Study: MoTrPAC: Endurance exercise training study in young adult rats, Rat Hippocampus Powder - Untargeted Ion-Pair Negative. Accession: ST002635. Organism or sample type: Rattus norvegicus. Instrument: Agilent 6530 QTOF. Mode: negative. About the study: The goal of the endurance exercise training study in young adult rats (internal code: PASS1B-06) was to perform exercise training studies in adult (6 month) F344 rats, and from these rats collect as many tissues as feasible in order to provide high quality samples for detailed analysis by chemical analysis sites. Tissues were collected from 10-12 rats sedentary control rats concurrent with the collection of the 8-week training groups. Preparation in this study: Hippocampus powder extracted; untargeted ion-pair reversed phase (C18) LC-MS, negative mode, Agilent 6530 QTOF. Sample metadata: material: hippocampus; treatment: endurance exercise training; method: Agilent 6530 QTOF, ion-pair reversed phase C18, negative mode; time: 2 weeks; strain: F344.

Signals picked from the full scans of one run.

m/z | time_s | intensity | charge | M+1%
742.271 | 924 | 1.3e3 | - | -
827.250 | 924 | 1.1e3 | - | -
560.299 | 925 | 3.0e3 | - | -
648.250 | 925 | 2.9e3 | 1 | 40
733.227 | 925 | 2.6e3 | - | -
903.182 | 925 | 1.6e3 | - | -
699.383 | 925 | 1.5e3 | - | -
638.353 | 925 | 1.4e3 | - | -
1165.655 | 925 | 1.3e3 | - | -
645.276 | 925 | 1.2e3 | - | -
713.399 | 925 | 1.2e3 | - | -
683.387 | 925 | 1.1e3 | - | -
698.264 | 925 | 1.0e3 | - | -
389.309 | 926 | 3.1e3 | - | -
999.641 | 926 | 2.9e3 | 1 | 58
435.252 | 926 | 1.9e3 | - | -
678.399 | 926 | 1.5e3 | - | -
696.408 | 926 | 1.3e3 | - | -
1169.599 | 926 | 1.2e3 | - | -
1071.680 | 926 | 1.2e3 | - | -
1189.663 | 927 | 3.7e3 | 1 | 55
633.352 | 927 | 2.9e3 | 1 | 62
729.385 | 927 | 2.3e3 | 1 | 46
774.567 | 927 | 1.8e3 | 1 | 32
744.369 | 927 | 1.6e3 | - | -
566.352 | 927 | 1.6e3 | - | -
1084.622 | 927 | 1.4e3 | - | -
395.249 | 927 | 1.4e3 | - | -
835.294 | 927 | 1.2e3 | - | -
552.335 | 927 | 1.2e3 | - | -
1101.709 | 927 | 1.2e3 | - | -
1073.138 | 927 | 1.2e3 | - | -
988.159 | 927 | 1.1e3 | - | -
1178.179 | 928 | 3.9e3 | 1 | 49
750.319 | 928 | 1.9e3 | - | -
506.326 | 928 | 1.3e3 | - | -
655.473 | 929 | 4.3e3 | 1 | 58
491.240 | 929 | 3.6e3 | - | -
511.306 | 929 | 3.6e3 | 1 | 31
933.559 | 929 | 1.8e3 | 1 | 82
821.436 | 929 | 1.7e3 | 1 | 44
457.401 | 929 | 1.2e3 | - | -
573.244 | 929 | 1.0e3 | - | -
571.338 | 929 | 9.9e2 | - | -
497.188 | 930 | 2.7e3 | - | -
335.221 | 930 | 1.8e3 | - | -
439.275 | 930 | 1.4e3 | - | -
509.145 | 930 | 1.1e3 | - | -
582.167 | 930 | 1.0e3 | - | -
939.230 | 931 | 2.8e3 | 1 | 38
544.282 | 931 | 2.4e3 | - | -
681.322 | 931 | 2.3e3 | - | -
253.218 | 931 | 2.2e3 | - | -
681.372 | 931 | 1.9e3 | - | -
1024.209 | 931 | 1.8e3 | - | -
1194.165 | 931 | 1.5e3 | - | -
495.140 | 931 | 1.0e3 | - | -
854.254 | 932 | 2.6e3 | 1 | 54
1109.188 | 932 | 2.0e3 | - | -
725.325 | 932 | 1.6e3 | - | -
608.324 | 932 | 1.5e3 | - | -
338.196 | 932 | 1.5e3 | - | -
483.300 | 932 | 1.4e3 | - | -
521.260 | 933 | 3.3e3 | 1 | 38
606.239 | 933 | 2.3e3 | - | -
738.432 | 933 | 1.5e3 | 1 | 52
946.147 | 933 | 1.5e3 | - | -
537.319 | 933 | 1.1e3 | - | -
637.193 | 934 | 2.2e3 | 1 | 31
691.217 | 934 | 1.9e3 | - | -
909.556 | 934 | 1.7e3 | - | -
776.194 | 934 | 1.7e3 | - | -
861.169 | 934 | 1.5e3 | - | -
793.454 | 934 | 1.5e3 | 1 | 74
707.391 | 934 | 1.5e3 | 1 | 44
579.439 | 934 | 1.4e3 | - | -
728.216 | 934 | 1.2e3 | - | -
925.536 | 934 | 1.2e3 | - | -
602.342 | 934 | 1.0e3 | - | -
796.436 | 935 | 4.7e3 | 1 | 45
558.261 | 935 | 4.1e3 | 1 | 31
799.410 | 935 | 4.0e3 | - | -
549.243 | 935 | 3.7e3 | 1 | 31
1040.655 | 935 | 2.5e3 | 1 | 63
634.220 | 935 | 2.3e3 | - | -
643.143 | 935 | 2.0e3 | - | -
971.863 | 935 | 1.9e3 | 1 | 72
1037.682 | 935 | 1.9e3 | 1 | 61
881.415 | 935 | 1.7e3 | 1 | 46
557.390 | 935 | 1.6e3 | - | -
884.388 | 935 | 1.5e3 | - | -
762.507 | 935 | 1.4e3 | - | -
643.237 | 935 | 1.3e3 | - | -
1031.125 | 935 | 1.2e3 | - | -
878.439 | 935 | 1.2e3 | - | -
485.144 | 936 | 4.7e3 | 1 | 27
555.192 | 936 | 4.3e3 | 1 | 22
558.166 | 936 | 2.8e3 | - | -
640.168 | 936 | 2.4e3 | - | -
801.212 | 936 | 1.5e3 | - | -
883.536 | 936 | 1.3e3 | 1 | 68
782.570 | 936 | 1.3e3 | - | -
1049.842 | 936 | 1.3e3 | 1 | 57
704.413 | 936 | 1.2e3 | - | -
1141.127 | 936 | 1.0e3 | - | -
390.268 | 937 | 3.0e3 | 1 | 28
609.277 | 937 | 2.9e3 | - | -
716.234 | 937 | 2.3e3 | - | -
538.349 | 937 | 1.3e3 | - | -
520.314 | 937 | 1.1e3 | - | -
873.503 | 938 | 1.8e3 | 1 | 57
541.329 | 938 | 1.5e3 | - | -
812.584 | 938 | 1.2e3 | - | -
783.568 | 938 | 1.1e3 | - | -
788.521 | 939 | 4.5e3 | 1 | 44
601.419 | 939 | 4.2e3 | 1 | 34
561.356 | 939 | 1.4e3 | - | -
609.351 | 939 | 1.2e3 | - | -
983.647 | 939 | 1.0e3 | - | -
1142.120 | 940 | 4.5e3 | 1 | 45
364.211 | 940 | 3.9e3 | - | -
629.282 | 940 | 2.7e3 | - | -
925.605 | 940 | 2.5e3 | 1 | 72
1033.988 | 940 | 2.4e3 | - | -
1032.565 | 940 | 2.1e3 | 1 | 53
626.308 | 940 | 2.1e3 | 1 | 32
1117.543 | 940 | 2.0e3 | 1 | 45
947.584 | 940 | 2.0e3 | 1 | 64
714.258 | 940 | 1.5e3 | - | -
446.214 | 940 | 1.4e3 | - | -
541.324 | 940 | 1.1e3 | - | -
571.337 | 941 | 3.3e3 | 1 | 55
955.972 | 941 | 2.2e3 | - | -
312.174 | 941 | 1.4e3 | - | -
361.237 | 942 | 3.5e3 | 1 | 22
634.338 | 942 | 2.9e3 | 1 | 51
564.366 | 942 | 2.3e3 | - | -
567.342 | 943 | 3.8e3 | - | -
438.300 | 943 | 1.3e3 | - | -
947.520 | 943 | 1.0e3 | - | -
739.416 | 944 | 1.3e3 | - | -
543.342 | 946 | 3.9e3 | - | -
480.310 | 946 | 3.5e3 | - | -
495.300 | 946 | 1.5e3 | - | -
1039.229 | 946 | 1.2e3 | - | -
821.034 | 947 | 1.4e3 | - | -
834.044 | 947 | 1.2e3 | - | -
587.355 | 947 | 1.0e3 | - | -
840.285 | 948 | 3.0e3 | - | -
952.401 | 948 | 2.7e3 | 1 | 44
540.367 | 948 | 2.2e3 | 1 | 50
923.525 | 948 | 1.6e3 | 1 | 53
627.434 | 948 | 1.3e3 | - | -
667.355 | 948 | 1.2e3 | - | -
670.331 | 949 | 3.7e3 | - | -
415.308 | 949 | 2.8e3 | 1 | 45
1010.239 | 949 | 2.1e3 | - | -
925.263 | 950 | 2.1e3 | - | -
465.319 | 950 | 1.8e3 | - | -
544.341 | 950 | 1.3e3 | - | -
921.513 | 950 | 1.0e3 | - | -
661.384 | 951 | 1.0e3 | - | -
414.227 | 952 | 1.4e3 | - | -
1032.367 | 952 | 1.4e3 | 1 | 71
506.327 | 952 | 1.3e3 | - | -
569.357 | 953 | 4.3e3 | - | -
329.249 | 953 | 3.3e3 | 1 | 28
824.290 | 953 | 1.2e3 | - | -
898.509 | 953 | 1.1e3 | - | -
611.370 | 954 | 2.4e3 | 1 | 54
566.382 | 954 | 2.2e3 | 1 | 28
610.372 | 954 | 2.2e3 | - | -
698.421 | 954 | 1.5e3 | - | -
1124.208 | 954 | 1.3e3 | - | -
433.334 | 954 | 1.0e3 | - | -
305.249 | 955 | 3.4e3 | 1 | 29
596.356 | 955 | 2.4e3 | 1 | 37
953.041 | 955 | 2.0e3 | - | -
701.398 | 955 | 1.8e3 | 1 | 59
732.620 | 955 | 1.3e3 | - | -
877.501 | 955 | 1.2e3 | 1 | 89
904.551 | 955 | 1.1e3 | - | -
390.227 | 955 | 1.0e3 | - | -
474.979 | 956 | 1.3e3 | - | -
387.252 | 956 | 1.2e3 | - | -
680.417 | 956 | 1.1e3 | - | -
800.395 | 956 | 1.0e3 | - | -
715.416 | 957 | 3.1e3 | 1 | 65
712.442 | 957 | 1.5e3 | - | -
570.357 | 957 | 1.3e3 | - | -
1168.702 | 957 | 1.3e3 | - | -
829.265 | 957 | 1.1e3 | - | -
486.379 | 957 | 1.0e3 | - | -
908.531 | 957 | 1.0e3 | - | -
828.496 | 957 | 1.0e3 | - | -
552.352 | 958 | 4.2e3 | 1 | 26
905.198 | 958 | 4.0e3 | 1 | 25
562.313 | 958 | 3.7e3 | 1 | 29
990.176 | 958 | 3.5e3 | 1 | 43
1075.154 | 958 | 2.8e3 | 1 | 29
1160.131 | 958 | 2.5e3 | 1 | 30
574.333 | 958 | 2.3e3 | 1 | 36
644.318 | 958 | 1.3e3 | - | -
914.242 | 958 | 1.1e3 | - | -
820.220 | 959 | 4.1e3 | 1 | 37
562.356 | 959 | 2.4e3 | 1 | 36
283.264 | 959 | 2.3e3 | - | -
744.286 | 959 | 1.4e3 | - | -
647.291 | 959 | 1.3e3 | - | -
568.368 | 959 | 1.1e3 | - | -
810.490 | 959 | 1.0e3 | - | -
1003.672 | 960 | 2.5e3 | 1 | 68
1088.652 | 960 | 1.5e3 | 1 | 53
1173.631 | 960 | 1.4e3 | - | -
143.992 | 961 | 1.8e3 | - | -
1051.517 | 961 | 1.5e3 | - | -
789.444 | 961 | 1.4e3 | - | -
1193.693 | 962 | 4.6e3 | 1 | 48
749.359 | 962 | 2.1e3 | 1 | 36
508.340 | 962 | 1.4e3 | 1 | 41
834.334 | 962 | 1.2e3 | - | -
1105.740 | 962 | 1.1e3 | - | -
425.189 | 963 | 3.8e3 | - | -
507.191 | 963 | 2.6e3 | - | -
746.384 | 963 | 1.2e3 | - | -
583.243 | 963 | 1.2e3 | - | -
618.433 | 964 | 4.4e3 | 1 | 34
860.599 | 964 | 4.0e3 | 1 | 52
501.243 | 964 | 3.1e3 | - | -
305.249 | 964 | 2.8e3 | - | -
863.575 | 964 | 2.6e3 | 1 | 52
752.333 | 964 | 2.2e3 | 1 | 44
811.677 | 964 | 2.0e3 | 1 | 63
923.866 | 964 | 2.0e3 | 1 | 57
437.145 | 964 | 1.9e3 | - | -
586.221 | 964 | 1.7e3 | - | -
494.328 | 964 | 1.7e3 | 1 | 39
837.310 | 964 | 1.6e3 | - | -
589.195 | 964 | 1.4e3 | - | -
700.435 | 964 | 1.3e3 | 1 | 49
1012.244 | 965 | 1.7e3 | - | -
945.578 | 965 | 1.5e3 | - | -
948.553 | 965 | 1.4e3 | 1 | 73
504.217 | 966 | 3.6e3 | 1 | 25
586.531 | 966 | 1.8e3 | - | -
697.462 | 966 | 1.1e3 | - | -
496.306 | 966 | 1.1e3 | - | -
609.398 | 967 | 1.2e3 | - | -
866.300 | 968 | 1.8e3 | - | -
696.349 | 968 | 1.4e3 | - | -
781.324 | 968 | 1.2e3 | - | -
736.057 | 969 | 1.0e3 | - | -
1036.253 | 969 | 9.9e2 | - | -
571.854 | 970 | 4.6e3 | - | -
868.063 | 970 | 1.5e3 | - | -
644.446 | 970 | 1.3e3 | 1 | 34
609.486 | 970 | 1.2e3 | - | -
669.459 | 970 | 1.2e3 | - | -
528.474 | 970 | 1.1e3 | - | -
732.610 | 970 | 1.0e3 | - | -
537.489 | 971 | 4.5e3 | 1 | 53
413.268 | 971 | 2.9e3 | - | -
907.532 | 971 | 2.5e3 | - | -
957.970 | 971 | 1.6e3 | - | -
641.473 | 971 | 1.3e3 | 1 | 61
854.624 | 971 | 1.2e3 | - | -
889.582 | 971 | 1.2e3 | 1 | 67
416.241 | 972 | 4.6e3 | 1 | 33
804.614 | 972 | 4.3e3 | 1 | 53
451.204 | 972 | 3.8e3 | 1 | 30
533.207 | 972 | 2.2e3 | - | -
463.160 | 972 | 2.1e3 | - | -
611.544 | 972 | 2.0e3 | 1 | 42
889.726 | 972 | 1.4e3 | 1 | 71
732.452 | 972 | 1.3e3 | 1 | 40
618.185 | 972 | 1.2e3 | - | -
886.611 | 972 | 1.1e3 | - | -
752.466 | 972 | 1.1e3 | - | -
717.503 | 972 | 1.0e3 | - | -
667.490 | 973 | 4.2e3 | 1 | 44
670.464 | 973 | 3.5e3 | 1 | 47
316.921 | 973 | 2.2e3 | - | -
527.257 | 973 | 2.1e3 | - | -
1122.996 | 973 | 2.0e3 | - | -
536.182 | 973 | 1.7e3 | - | -
615.211 | 973 | 1.5e3 | - | -
983.816 | 973 | 1.4e3 | 1 | 94
720.478 | 973 | 1.1e3 | - | -
530.232 | 974 | 3.3e3 | 1 | 22
949.881 | 974 | 1.3e3 | 1 | 78
908.532 | 974 | 1.2e3 | - | -
612.237 | 974 | 1.1e3 | - | -
401.898 | 975 | 2.9e3 | - | -
486.876 | 976 | 3.1e3 | - | -
465.157 | 976 | 1.2e3 | - | -
634.270 | 977 | 2.8e3 | 1 | 39
889.202 | 977 | 2.2e3 | 1 | 38
1059.158 | 977 | 1.9e3 | - | -
998.745 | 977 | 1.1e3 | - | -
549.292 | 978 | 4.3e3 | 1 | 19
719.247 | 978 | 3.0e3 | 1 | 30
231.943 | 978 | 2.2e3 | - | -
804.225 | 978 | 2.2e3 | - | -
974.182 | 978 | 1.6e3 | 1 | 42
953.042 | 978 | 1.5e3 | - | -
886.573 | 978 | 1.4e3 | - | -
806.611 | 978 | 1.2e3 | - | -
1144.133 | 979 | 1.2e3 | - | -
418.300 | 979 | 1.2e3 | - | -
1038.019 | 980 | 2.2e3 | - | -
1033.988 | 980 | 2.1e3 | - | -
481.123 | 980 | 1.3e3 | - | -
490.330 | 982 | 1.0e3 | - | -
444.317 | 982 | 1.5e3 | 1 | 48
569.358 | 982 | 1.3e3 | - | -
492.319 | 983 | 1.8e3 | - | -
445.366 | 984 | 1.5e3 | - | -
307.266 | 985 | 1.9e3 | - | -
443.246 | 985 | 1.3e3 | - | -
506.243 | 985 | 1.1e3 | - | -
568.315 | 985 | 1.1e3 | - | -
889.522 | 986 | 1.8e3 | 1 | 49
468.287 | 986 | 1.2e3 | - | -
891.534 | 986 | 1.1e3 | - | -
914.583 | 987 | 1.0e3 | - | -
467.288 | 988 | 1.3e3 | - | -
932.534 | 988 | 1.1e3 | - | -
826.487 | 988 | 1.1e3 | - | -
494.328 | 988 | 1.1e3 | - | -
913.579 | 988 | 1.1e3 | - | -
389.266 | 988 | 1.0e3 | - | -
781.079 | 988 | 1.0e3 | - | -
307.263 | 990 | 1.2e3 | - | -
1073.010 | 991 | 3.0e3 | 2 | 136
1083.025 | 991 | 2.5e3 | 2 | 113
1115.501 | 991 | 2.1e3 | 2 | 172
861.505 | 991 | 2.0e3 | 1 | 72
1094.516 | 991 | 1.0e3 | 2 | 83
880.502 | 992 | 1.0e3 | - | -
1094.016 | 993 | 1.6e3 | 1 | 52
269.248 | 993 | 1.3e3 | - | -
796.547 | 993 | 1.2e3 | 1 | 59
748.484 | 994 | 1.3e3 | 1 | 58
459.329 | 997 | 1.3e3 | - | -
572.313 | 998 | 1.4e3 | - | -
835.513 | 999 | 1.3e3 | 1 | 68
810.492 | 999 | 1.2e3 | - | -
848.567 | 1001 | 1.3e3 | - | -
768.527 | 1002 | 1.3e3 | - | -
793.579 | 1003 | 2.1e3 | - | -
899.529 | 1003 | 9.9e2 | - | -
417.323 | 1004 | 2.7e3 | - | -
544.281 | 1004 | 2.7e3 | - | -
778.576 | 1005 | 1.2e3 | - | -
925.591 | 1005 | 1.1e3 | - | -
904.538 | 1006 | 1.5e3 | - | -
933.542 | 1006 | 1.5e3 | - | -
891.536 | 1007 | 1.4e3 | 1 | 76
458.332 | 1007 | 1.4e3 | - | -
1106.473 | 1008 | 1.5e3 | 1 | 45
880.519 | 1008 | 1.0e3 | - | -
886.570 | 1009 | 1.7e3 | - | -
794.537 | 1010 | 1.5e3 | - | -
782.551 | 1010 | 1.2e3 | - | -
545.282 | 1010 | 1.0e3 | - | -
791.517 | 1011 | 2.1e3 | - | -
1094.515 | 1012 | 1.1e3 | - | -
793.535 | 1013 | 3.0e3 | - | -
852.537 | 1013 | 1.5e3 | - | -
706.553 | 1013 | 1.3e3 | - | -
1083.024 | 1013 | 1.1e3 | 2 | 132
915.531 | 1014 | 1.0e3 | - | -
776.569 | 1015 | 1.1e3 | 1 | 50
838.552 | 1015 | 1.0e3 | - | -
1018.012 | 1016 | 1.9e3 | 2 | 128
903.969 | 1016 | 1.1e3 | - | -
932.532 | 1017 | 1.7e3 | - | -
794.551 | 1017 | 1.6e3 | - | -
768.522 | 1017 | 1.3e3 | - | -
1060.498 | 1017 | 1.2e3 | - | -
484.277 | 1018 | 1.4e3 | - | -
767.559 | 1019 | 3.7e3 | - | -
903.468 | 1019 | 1.0e3 | - | -
748.573 | 1019 | 9.9e2 | - | -
359.295 | 1021 | 3.5e3 | 1 | 29
510.254 | 1021 | 2.0e3 | - | -
507.279 | 1021 | 1.9e3 | - | -
753.524 | 1021 | 1.6e3 | - | -
611.278 | 1021 | 1.6e3 | - | -
802.618 | 1021 | 1.3e3 | - | -
537.427 | 1021 | 1.1e3 | - | -
759.473 | 1021 | 1.1e3 | - | -
838.565 | 1021 | 1.0e3 | - | -
532.249 | 1022 | 4.7e3 | - | -
529.274 | 1022 | 4.2e3 | 1 | 30
1029.875 | 1022 | 3.8e3 | 1 | 78
649.526 | 1022 | 3.7e3 | 1 | 50
535.223 | 1022 | 3.7e3 | 1 | 24
613.559 | 1022 | 3.3e3 | 1 | 50
895.770 | 1022 | 2.4e3 | 1 | 66
